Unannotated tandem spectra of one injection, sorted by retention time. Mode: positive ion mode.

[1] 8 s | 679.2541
337.1053 = 0.48
338.1064 = 0.11
365.1359 = 1.00
366.1369 = 0.21

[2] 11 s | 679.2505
337.1028 = 0.50
338.1087 = 0.11
365.1349 = 1.00
366.1414 = 0.17

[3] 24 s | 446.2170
86.0969 = 0.50
132.1012 = 1.00
133.1046 = 0.08
149.0587 = 0.13
199.1065 = 0.06
233.0776 = 0.06

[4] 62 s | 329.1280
105.0345 = 0.23
110.0704 = 0.09
149.0603 = 1.00
150.0619 = 0.06
166.0850 = 0.04
187.0298 = 0.06
188.0367 = 0.11
205.0378 = 0.15
217.0718 = 0.10
299.1036 = 0.07

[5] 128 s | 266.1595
72.0826 = 0.79
103.0558 = 0.05
120.0817 = 1.00
121.0859 = 0.12
166.0876 = 0.18
215.0264 = 0.05

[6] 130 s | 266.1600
72.0826 = 0.53
73.0844 = 0.05
103.0545 = 0.04
120.0820 = 1.00
121.0841 = 0.05
166.0871 = 0.20
167.0903 = 0.05

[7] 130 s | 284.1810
70.0667 = 0.11
86.0982 = 0.33
89.0634 = 0.06
110.0728 = 1.00
116.0728 = 0.06
148.0793 = 0.07
153.1030 = 0.18
156.0788 = 0.49
157.1348 = 0.11
175.1197 = 0.22
176.0819 = 0.08
178.1354 = 0.09
193.1104 = 0.13
195.0910 = 0.07
212.1183 = 0.12
221.1047 = 0.18
223.1591 = 0.17
243.1476 = 0.11

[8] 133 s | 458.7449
86.0978 = 1.00
129.1035 = 0.43
147.1132 = 0.12
157.1344 = 0.20
159.0777 = 0.16
183.1142 = 0.11
185.1324 = 0.11
187.0719 = 0.24
201.1246 = 0.28
226.1212 = 0.13
228.1352 = 0.11
229.1183 = 0.34
244.0947 = 0.17
244.1321 = 0.13
261.1133 = 0.11
261.1580 = 0.32
300.1570 = 0.17
372.1897 = 0.12

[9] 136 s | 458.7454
84.0818 = 0.11
86.0980 = 1.00
129.1034 = 0.32
147.1142 = 0.12
157.1351 = 0.22
159.0776 = 0.24
187.0725 = 0.20
201.1250 = 0.28
209.0940 = 0.11
226.1201 = 0.14
228.1361 = 0.12
229.1207 = 0.35
244.0949 = 0.21
244.1303 = 0.13
261.1571 = 0.30
300.1581 = 0.18
372.1910 = 0.16
390.2014 = 0.10

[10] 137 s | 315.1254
81.0722 = 0.06
84.0815 = 0.04
102.0927 = 0.55
105.0343 = 0.33
115.0403 = 0.06
123.1183 = 0.19
128.1077 = 0.07
149.0611 = 1.00
150.0657 = 0.09

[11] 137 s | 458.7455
84.0824 = 0.11
86.0979 = 1.00
129.1036 = 0.33
147.1134 = 0.11
157.1349 = 0.17
159.0781 = 0.21
183.1139 = 0.11
187.0727 = 0.20
201.1247 = 0.27
216.0986 = 0.11
226.1203 = 0.16
228.1368 = 0.12
229.1206 = 0.34
244.0942 = 0.19
244.1315 = 0.10
261.1575 = 0.28
300.1588 = 0.15
372.1905 = 0.13

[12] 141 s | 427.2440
70.0666 = 0.26
86.0974 = 1.00
110.0725 = 0.73
153.1034 = 0.24
157.1358 = 0.96
175.1201 = 0.72
221.1067 = 0.66
223.1586 = 0.49
243.1486 = 0.32
288.2049 = 0.27
303.1826 = 0.41
303.6845 = 0.26
318.1587 = 0.31
335.1842 = 0.67
335.6820 = 0.22
408.2383 = 0.32
409.2435 = 0.23
425.2681 = 0.78

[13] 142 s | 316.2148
81.0713 = 0.08
84.0824 = 0.08
102.0927 = 1.00
103.0955 = 0.05
105.0347 = 0.17
115.0401 = 0.12
123.1183 = 0.36
124.1206 = 0.04
128.1082 = 0.11
149.0609 = 0.39
150.0650 = 0.05
316.2150 = 0.17

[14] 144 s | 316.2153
81.0717 = 0.09
84.0823 = 0.07
102.0929 = 1.00
105.0349 = 0.18
115.0406 = 0.12
123.1181 = 0.30
128.1080 = 0.10
149.0612 = 0.47
150.0642 = 0.04
316.2150 = 0.14

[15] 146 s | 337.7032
84.0464 = 0.19
84.0826 = 0.23
86.0980 = 1.00
101.0726 = 0.17
129.1033 = 0.42
130.0872 = 0.27
141.1041 = 0.12
143.1196 = 0.94
144.1227 = 0.08
147.1141 = 0.18
156.1039 = 0.19
183.1143 = 0.08
201.1254 = 0.78
229.1201 = 0.08
240.1366 = 0.09
257.1632 = 0.28
258.1482 = 0.44
275.1736 = 0.11

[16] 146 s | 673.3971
86.0975 = 0.07
129.1045 = 0.07
143.1202 = 0.13
171.1134 = 0.17
201.1251 = 0.13
229.1182 = 0.06
240.1359 = 0.05
257.1641 = 0.19
258.1479 = 0.27
275.1744 = 0.28
286.1422 = 0.63
287.1467 = 0.07
371.2332 = 0.13
388.2597 = 0.09
399.2287 = 0.12
503.2868 = 0.10
527.2882 = 0.05
673.3972 = 1.00

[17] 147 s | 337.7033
84.0461 = 0.20
84.0825 = 0.24
86.0982 = 1.00
101.0726 = 0.15
129.1036 = 0.41
130.0881 = 0.26
141.1036 = 0.10
143.1197 = 0.97
144.1229 = 0.07
147.1146 = 0.18
156.1044 = 0.24
201.1255 = 0.85
202.1282 = 0.08
229.1203 = 0.09
239.1528 = 0.09
240.1367 = 0.10
257.1632 = 0.29
258.1482 = 0.40

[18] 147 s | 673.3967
86.0983 = 0.08
143.1191 = 0.11
147.1147 = 0.05
171.1149 = 0.18
201.1244 = 0.12
229.1208 = 0.05
240.1376 = 0.07
242.1514 = 0.05
257.1624 = 0.15
258.1488 = 0.25
275.1754 = 0.24
286.1428 = 0.46
287.1465 = 0.09
371.2330 = 0.12
388.2624 = 0.12
399.2277 = 0.12
503.2902 = 0.09
673.3979 = 1.00

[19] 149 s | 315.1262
105.0349 = 0.34
149.0611 = 1.00
150.0640 = 0.09
153.0563 = 0.04
167.0718 = 0.08
178.0639 = 0.08
182.0593 = 0.15
194.0597 = 0.20
197.0827 = 0.19
209.0827 = 0.05

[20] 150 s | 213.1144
95.0503 = 0.10
99.0455 = 0.04
103.0564 = 0.05
105.0349 = 1.00
107.0520 = 0.07
107.0890 = 0.06
123.0454 = 0.04
135.0825 = 0.04
149.0611 = 0.35
150.0663 = 0.04
153.0948 = 0.04
167.0715 = 0.18

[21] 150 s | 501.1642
129.1033 = 0.01
153.0567 = 0.06
154.0642 = 0.01
185.0832 = 0.14
186.0854 = 0.02
187.0886 = 0.01
197.0826 = 0.01
206.0567 = 0.01
209.0807 = 0.01
211.0579 = 0.02
219.0210 = 0.01
237.0334 = 0.01
259.0655 = 0.02
268.0741 = 0.02
313.0630 = 0.01
317.0872 = 0.03
403.0929 = 0.02
501.1650 = 1.00

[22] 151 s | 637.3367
86.0986 = 0.20
196.1350 = 0.50
199.1835 = 0.52
227.1769 = 0.31
230.1449 = 0.28
277.1933 = 0.55
294.1504 = 0.18
305.1890 = 0.28
307.2068 = 0.39
317.1894 = 0.22
482.2852 = 0.31
497.2963 = 0.19
514.2857 = 1.00
514.7869 = 0.66
515.2880 = 0.23
529.2911 = 0.87
529.7924 = 0.51
624.3112 = 0.28

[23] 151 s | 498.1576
97.0299 = 0.05
133.0520 = 0.05
153.0562 = 0.21
154.0645 = 0.08
167.0720 = 0.04
170.0589 = 0.07
185.0833 = 1.00
186.0871 = 0.10
194.0596 = 0.06
197.0833 = 0.08
209.0831 = 0.11
227.0935 = 0.10
259.0684 = 0.04
268.0716 = 0.04
281.1043 = 0.05
403.0946 = 0.05

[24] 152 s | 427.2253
72.0826 = 0.50
84.0825 = 0.23
86.0986 = 0.61
129.1042 = 0.36
130.0882 = 0.47
136.0777 = 1.00
144.0663 = 0.24
147.1150 = 0.84
185.1672 = 0.48
189.0886 = 0.32
199.0733 = 0.69
217.0851 = 0.27
229.1206 = 0.30
251.1058 = 0.32
310.1808 = 0.67
314.1018 = 0.29
332.1145 = 0.25
425.2107 = 0.17

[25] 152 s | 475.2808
86.0982 = 0.76
101.0726 = 0.11
129.1037 = 0.23
147.1146 = 0.13
185.0878 = 0.13
194.0610 = 0.11
199.1832 = 1.00
200.1862 = 0.12
209.0848 = 0.12
227.1783 = 0.28
230.1159 = 0.26
230.1514 = 0.17
294.1517 = 0.19
311.1757 = 0.11
313.1553 = 0.11
331.1693 = 0.11
331.2018 = 0.22
395.2024 = 0.21

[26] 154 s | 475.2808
86.0982 = 0.96
101.0726 = 0.12
119.0833 = 0.10
129.1039 = 0.18
147.1146 = 0.12
185.0945 = 0.12
199.1833 = 1.00
200.1868 = 0.11
212.1058 = 0.10
227.1783 = 0.25
230.1166 = 0.27
230.1531 = 0.17
294.1523 = 0.19
311.1752 = 0.10
313.1555 = 0.12
331.2024 = 0.21
395.2016 = 0.18
442.2371 = 0.10

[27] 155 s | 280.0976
92.0515 = 0.39
95.0625 = 0.04
108.0462 = 0.61
109.0494 = 0.04
110.0617 = 0.06
122.0733 = 0.09
124.0888 = 1.00
125.0915 = 0.10
156.0137 = 0.51
157.0161 = 0.04
186.0356 = 0.13
204.0466 = 0.65
205.0498 = 0.06
213.1163 = 0.20

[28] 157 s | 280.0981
92.0514 = 0.37
95.0620 = 0.04
108.0463 = 0.59
109.0496 = 0.05
110.0617 = 0.05
122.0730 = 0.07
124.0889 = 1.00
125.0742 = 0.04
125.0917 = 0.07
156.0139 = 0.46
186.0359 = 0.13
204.0469 = 0.58
205.0490 = 0.05
213.1163 = 0.18

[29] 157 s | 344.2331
87.0474 = 0.04
89.0615 = 1.00
90.0652 = 0.08
105.0349 = 0.56
133.0875 = 0.78
134.0916 = 0.04
163.0781 = 0.47
164.0804 = 0.07
177.1145 = 0.27
239.1520 = 0.04
327.2033 = 0.12

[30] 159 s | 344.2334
86.1005 = 0.09
89.0611 = 0.77
105.0348 = 0.94
120.0828 = 0.07
132.0847 = 0.08
133.0878 = 0.47
143.1193 = 0.06
159.0923 = 0.15
159.1168 = 0.09
163.0783 = 1.00
164.0800 = 0.14
175.1238 = 0.08
187.0961 = 0.07
229.1300 = 0.08
230.1326 = 0.08
287.1137 = 0.23
327.2065 = 0.08
337.1113 = 0.10

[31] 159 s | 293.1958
81.0714 = 0.12
84.0824 = 0.10
99.0448 = 0.05
101.0266 = 0.05
102.0933 = 0.69
123.1186 = 0.33
128.1104 = 0.06
145.0518 = 0.57
193.1429 = 0.09
202.1106 = 1.00
203.1126 = 0.08
228.1261 = 0.09

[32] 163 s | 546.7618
86.0992 = 0.05
110.0724 = 0.09
213.1622 = 0.09
233.0824 = 0.13
293.1086 = 0.07
337.1097 = 1.00
338.1123 = 0.18

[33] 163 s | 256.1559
70.0675 = 0.26
81.0719 = 0.08
84.0840 = 0.08
86.0980 = 0.26
93.0465 = 0.11
102.0934 = 0.44
110.0734 = 1.00
111.0758 = 0.09
123.1190 = 0.17
137.0615 = 0.21
145.0510 = 0.21
148.0884 = 0.16
153.1040 = 0.16
166.0628 = 0.09
175.1211 = 0.17
178.1359 = 0.21
202.1098 = 0.17
223.1591 = 0.13

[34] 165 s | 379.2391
72.0837 = 0.13
84.0465 = 0.85
86.0986 = 0.68
102.0567 = 0.29
116.0724 = 0.17
129.0679 = 0.94
147.0790 = 0.18
156.1164 = 0.18
158.0953 = 0.26
175.1218 = 1.00
185.1679 = 0.50
195.0798 = 0.12
197.1314 = 0.31
213.1636 = 0.22
214.1588 = 0.16
240.1014 = 0.18
271.1813 = 0.40
288.2077 = 0.48

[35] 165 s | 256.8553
79.0557 = 0.04
81.0720 = 0.21
84.0827 = 0.18
85.0690 = 0.04
95.0869 = 0.05
99.0457 = 0.06
101.0242 = 0.05
102.0935 = 1.00
103.0970 = 0.04
110.0729 = 0.07
123.1186 = 0.31
128.1092 = 0.09
145.0519 = 0.33
202.1107 = 0.34
203.1134 = 0.04

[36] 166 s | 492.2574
86.0987 = 0.10
104.0545 = 0.13
127.0885 = 0.17
173.1316 = 1.00
174.1343 = 0.07
175.0927 = 0.31
201.1264 = 0.87
202.1291 = 0.11
203.0882 = 0.16
221.0994 = 0.19
272.1653 = 0.36
273.1677 = 0.06

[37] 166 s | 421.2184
86.0987 = 0.17
150.0607 = 0.33
173.1314 = 1.00
174.1346 = 0.10
201.1266 = 0.27
221.0991 = 0.13

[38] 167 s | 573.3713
86.0985 = 0.23
130.0522 = 0.18
147.0790 = 0.69
170.0475 = 0.06
173.1313 = 0.09
199.1839 = 0.90
200.1870 = 0.12
201.1268 = 0.15
227.1791 = 0.85
228.1824 = 0.12
230.1174 = 0.11
231.1017 = 0.11
248.1283 = 1.00
249.1310 = 0.11
326.2495 = 0.14
329.1875 = 0.10
347.1986 = 0.16
427.2990 = 0.08

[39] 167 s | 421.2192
86.0991 = 0.21
128.1107 = 0.05
150.0611 = 0.30
151.0639 = 0.07
157.1365 = 0.04
173.1313 = 1.00
174.1336 = 0.06
185.1350 = 0.05
201.1271 = 0.26
211.1477 = 0.11
212.1193 = 0.07
212.1492 = 0.04
221.0992 = 0.14

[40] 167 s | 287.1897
72.0839 = 0.11
74.0620 = 0.07
84.0466 = 0.47
86.0988 = 1.00
87.1020 = 0.11
91.0569 = 0.07
110.0722 = 0.06
130.0522 = 0.53
131.0535 = 0.06
147.0799 = 0.09
153.0560 = 0.06
167.0729 = 0.06
168.0818 = 0.06
170.0466 = 0.10
185.1661 = 0.15
199.1847 = 0.53
227.1796 = 0.19
241.0846 = 0.12

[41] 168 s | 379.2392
84.0462 = 0.10
86.0979 = 0.14
110.0732 = 0.41
122.0621 = 0.12
152.0729 = 0.12
172.0874 = 0.14
175.1206 = 0.24
181.0547 = 0.10
188.0943 = 0.18
216.0814 = 0.21
223.1584 = 0.11
235.1477 = 0.18
243.0905 = 1.00
244.0902 = 0.12
265.1594 = 0.13
269.1103 = 0.10
331.1222 = 0.10
377.1510 = 0.32

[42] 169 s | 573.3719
86.0985 = 0.29
130.0524 = 0.20
147.0793 = 0.73
173.1314 = 0.10
181.0530 = 0.08
199.1843 = 0.99
200.1859 = 0.13
201.1259 = 0.18
227.1792 = 0.87
228.1822 = 0.11
230.1182 = 0.10
231.1022 = 0.12
248.1281 = 1.00
249.1314 = 0.11
326.2486 = 0.14
329.1882 = 0.13
347.1989 = 0.15
365.1393 = 0.07

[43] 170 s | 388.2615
86.0985 = 0.08
89.0622 = 0.86
110.0733 = 0.24
122.0636 = 0.06
133.0882 = 1.00
152.0730 = 0.08
170.0844 = 0.08
175.1225 = 0.10
177.1145 = 0.29
188.0943 = 0.12
212.1291 = 0.05
223.1582 = 0.08
235.1470 = 0.14
263.1425 = 0.07
265.1612 = 0.07
283.1718 = 0.07
288.2078 = 0.08
371.2350 = 0.11

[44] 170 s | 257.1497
70.0676 = 0.11
83.0627 = 0.05
86.0988 = 0.15
93.0472 = 0.05
103.0564 = 0.04
110.0736 = 1.00
111.0761 = 0.07
120.0831 = 0.24
166.0637 = 0.08
178.1377 = 0.04
235.1228 = 0.11

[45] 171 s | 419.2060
70.0677 = 0.19
86.0990 = 0.49
110.0736 = 1.00
153.1050 = 0.32
157.1367 = 0.76
166.0635 = 0.17
175.1223 = 0.50
201.1089 = 0.27
213.1380 = 0.17
223.1588 = 0.41
234.1277 = 0.31
251.1545 = 0.25
263.1432 = 0.18
269.1117 = 0.47
288.2080 = 0.26
327.1879 = 0.32
366.1660 = 0.24
408.2427 = 0.30

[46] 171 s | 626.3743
129.1046 = 0.20
147.1151 = 0.27
196.1369 = 0.50
230.1429 = 0.24
277.1964 = 0.49
278.1599 = 0.16
305.1911 = 0.24
307.2078 = 0.22
379.2076 = 0.15
506.2915 = 1.00
506.7926 = 0.52
521.2982 = 0.43
521.8005 = 0.25
530.3036 = 0.15
608.3210 = 0.23
623.0453 = 0.96
624.0468 = 0.26
626.3740 = 0.79

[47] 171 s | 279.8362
70.0678 = 0.27
86.0986 = 0.34
110.0736 = 1.00
111.0761 = 0.05
116.0731 = 0.06
148.0898 = 0.15
153.1052 = 0.18
157.1366 = 0.11
158.0953 = 0.06
166.0640 = 0.11
175.1224 = 0.24
178.1371 = 0.22
196.0943 = 0.08
223.1591 = 0.21
241.1160 = 0.09
251.1544 = 0.05
252.0848 = 0.09
269.1119 = 0.18

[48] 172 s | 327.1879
70.0678 = 0.28
86.0991 = 0.20
110.0734 = 1.00
148.0903 = 0.18
153.1053 = 0.38
158.0959 = 0.11
166.0632 = 0.18
175.1217 = 0.41
178.1369 = 0.23
196.0952 = 0.13
223.1572 = 0.27
241.1146 = 0.18
244.1716 = 0.10
251.1540 = 0.11
252.0856 = 0.15
269.1114 = 0.36
288.2090 = 0.20
325.1714 = 0.08

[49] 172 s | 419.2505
70.0677 = 0.19
86.0987 = 0.58
110.0737 = 1.00
153.1050 = 0.31
157.1368 = 0.68
166.0634 = 0.15
173.1318 = 0.14
175.1223 = 0.52
201.1090 = 0.24
223.1597 = 0.40
241.1159 = 0.14
251.1552 = 0.18
269.1119 = 0.42
271.1815 = 0.13
288.2076 = 0.24
327.1878 = 0.17
366.1658 = 0.22
408.2422 = 0.23

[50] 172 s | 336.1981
72.0835 = 0.43
120.0834 = 0.47
121.0866 = 0.05
143.1208 = 1.00
144.1234 = 0.07
166.0896 = 0.21
171.1148 = 0.08

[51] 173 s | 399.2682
70.0679 = 0.39
86.0987 = 0.17
98.0628 = 0.05
118.0887 = 0.07
141.1051 = 0.88
142.1083 = 0.08
169.1007 = 0.94
170.1035 = 0.08
183.1526 = 0.16
187.1118 = 0.05
189.1271 = 0.30
211.1484 = 0.17
282.1868 = 0.05
286.1819 = 1.00
287.1846 = 0.14
399.2678 = 0.09

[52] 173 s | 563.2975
104.0554 = 0.07
127.0893 = 0.08
161.0955 = 0.19
173.1319 = 0.65
174.1349 = 0.06
175.0934 = 0.29
201.1273 = 1.00
202.1302 = 0.10
203.0886 = 0.35
227.1435 = 0.05
254.1547 = 0.05
272.1659 = 0.92
273.1690 = 0.13
274.1269 = 0.08
292.1384 = 0.10
403.2097 = 0.08
474.2472 = 0.04

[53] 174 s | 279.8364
70.0674 = 0.27
86.0989 = 0.41
110.0735 = 1.00
116.0720 = 0.07
148.0898 = 0.17
153.1049 = 0.12
157.1372 = 0.08
166.0645 = 0.10
173.1313 = 0.07
175.1223 = 0.23
178.1369 = 0.24
196.0963 = 0.06
223.1585 = 0.24
241.1159 = 0.09
251.1565 = 0.06
252.0845 = 0.10
265.1459 = 0.07
269.1121 = 0.16

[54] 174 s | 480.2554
86.0992 = 0.15
120.0830 = 1.00
121.0864 = 0.09
133.0631 = 0.29
162.0939 = 0.05
173.1317 = 0.14
183.1158 = 0.07
201.1273 = 0.10
207.1167 = 0.56
208.1196 = 0.06
235.1125 = 0.15
263.1085 = 0.16
280.1355 = 0.20
281.1384 = 0.06

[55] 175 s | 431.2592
86.0989 = 1.00
87.1020 = 0.06
132.1049 = 0.58
141.0689 = 0.10
151.0422 = 0.09
157.1367 = 0.14
159.0800 = 0.87
183.1164 = 0.15
187.0750 = 0.37
201.1273 = 0.56
202.1311 = 0.06
203.1430 = 0.38
229.1230 = 0.93
230.1265 = 0.09
254.1544 = 0.06
300.1615 = 0.13
303.0923 = 0.07
318.1735 = 0.06

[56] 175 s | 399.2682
70.0679 = 0.36
86.0989 = 0.28
98.0627 = 0.06
118.0879 = 0.05
141.1050 = 0.76
142.1087 = 0.06
143.1215 = 0.05
169.1008 = 1.00
170.1032 = 0.06
183.1529 = 0.15
187.1131 = 0.08
189.1272 = 0.29
211.1474 = 0.16
282.1869 = 0.05
286.1815 = 0.93
287.1847 = 0.12
399.2677 = 0.10

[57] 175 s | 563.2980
86.0988 = 0.23
127.0896 = 0.12
129.1059 = 0.10
161.0961 = 0.24
173.1322 = 0.88
175.0934 = 0.33
199.1832 = 0.13
201.1280 = 0.99
203.0880 = 0.46
230.1428 = 0.33
251.1284 = 0.13
272.1656 = 1.00
273.1689 = 0.16
274.1291 = 0.10
292.1358 = 0.12
337.1121 = 0.12
403.2094 = 0.11
477.2778 = 0.10

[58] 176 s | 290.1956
81.0725 = 0.16
84.0828 = 0.15
85.0660 = 0.05
95.0884 = 0.10
99.0465 = 0.11
101.0251 = 0.09
102.0934 = 0.50
103.0972 = 0.06
123.1192 = 0.41
145.0524 = 0.86
146.0585 = 0.05
154.1252 = 0.17
156.1069 = 0.06
193.1398 = 0.05
194.1210 = 0.11
202.1116 = 1.00
203.1155 = 0.13
228.1294 = 0.07

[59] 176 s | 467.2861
86.0989 = 1.00
101.0734 = 0.15
119.0842 = 0.13
129.1049 = 0.15
130.0889 = 0.13
147.1159 = 0.28
157.1003 = 0.12
199.1845 = 0.71
200.1879 = 0.11
205.1045 = 0.12
212.1071 = 0.17
227.1799 = 0.15
230.1178 = 0.37
278.1585 = 0.19
311.1782 = 0.13
313.1570 = 0.15
331.1684 = 0.15
379.2083 = 0.22

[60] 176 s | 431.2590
86.0984 = 0.84
87.1025 = 0.09
132.1043 = 0.51
141.0681 = 0.10
151.0430 = 0.17
157.1368 = 0.16
159.0802 = 1.00
183.1176 = 0.23
187.0759 = 0.34
201.1284 = 0.50
202.1172 = 0.07
203.1416 = 0.39
204.1461 = 0.08
229.1235 = 0.86
230.1272 = 0.21
300.1620 = 0.12
303.0926 = 0.16
318.1739 = 0.13

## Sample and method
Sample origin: Homo sapiens
MS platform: maXis
Preparation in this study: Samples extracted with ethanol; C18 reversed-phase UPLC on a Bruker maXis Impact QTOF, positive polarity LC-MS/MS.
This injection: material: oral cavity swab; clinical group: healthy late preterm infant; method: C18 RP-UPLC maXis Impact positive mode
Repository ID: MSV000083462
